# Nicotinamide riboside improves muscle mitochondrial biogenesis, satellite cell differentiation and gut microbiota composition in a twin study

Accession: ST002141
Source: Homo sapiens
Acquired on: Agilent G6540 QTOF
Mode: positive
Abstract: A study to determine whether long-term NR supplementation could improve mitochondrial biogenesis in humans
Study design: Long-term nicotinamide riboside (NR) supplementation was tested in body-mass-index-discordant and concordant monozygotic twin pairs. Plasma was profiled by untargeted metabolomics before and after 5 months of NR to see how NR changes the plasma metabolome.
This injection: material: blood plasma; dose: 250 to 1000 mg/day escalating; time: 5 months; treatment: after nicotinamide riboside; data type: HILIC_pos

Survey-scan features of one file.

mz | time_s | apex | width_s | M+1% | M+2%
356.077 | 6 | 4.5e2 | 13 | - | -
170.131 | 6 | 4.2e2 | 7 | - | -
245.119 | 6 | 4.0e2 | 6 | - | -
224.130 | 7 | 8.3e2 | 4 | - | -
240.195 | 7 | 4.6e2 | 7 | - | -
280.239 | 7 | 5.8e2 | 13 | - | -
227.170 | 8 | 1.4e3 | 9 | - | -
199.127 | 8 | 9.8e2 | 7 | - | -
347.317 | 8 | 5.7e2 | 3 | - | -
226.121 | 8 | 5.5e2 | 10 | - | -
235.133 | 8 | 5.3e2 | 5 | - | -
74.096 | 8 | 4.7e2 | 10 | - | -
244.262 | 8 | 4.5e2 | 8 | - | -
172.957 | 8 | 4.5e2 | 12 | - | -
182.983 | 8 | 3.9e2 | 5 | - | -
226.158 | 9 | 1.7e3 | 4 | - | -
199.180 | 9 | 6.2e2 | 9 | - | -
453.345 | 9 | 4.2e2 | 15 | - | -
337.140 | 9 | 7.2e2 | 3 | - | -
337.327 | 9 | 6.3e2 | 15 | - | -
398.371 | 9 | 4.3e2 | 6 | - | -
251.248 | 9 | 4.2e2 | 7 | - | -
251.187 | 10 | 6.2e2 | 5 | - | -
528.411 | 10 | 4.3e2 | 5 | - | -
213.143 | 10 | 8.2e2 | 6 | - | -
170.126 | 10 | 7.9e2 | 7 | - | -
462.318 | 10 | 3.7e2 | 4 | - | -
340.260 | 11 | 4.8e2 | 7 | - | -
131.081 | 11 | 4.3e2 | 8 | - | -
352.318 | 11 | 3.8e2 | 7 | - | -
289.294 | 12 | 5.5e2 | 9 | - | -
252.208 | 12 | 5.1e2 | 4 | - | -
157.169 | 12 | 4.3e2 | 7 | - | -
200.200 | 12 | 4.2e2 | 13 | - | -
115.086 | 12 | 4.0e2 | 5 | - | -
121.089 | 12 | 3.8e2 | 6 | - | -
528.437 | 12 | 3.8e2 | 6 | - | -
204.067 | 12 | 4.8e2 | 4 | - | -
209.161 | 12 | 3.8e2 | 5 | - | -
125.071 | 13 | 5.5e2 | 3 | - | -
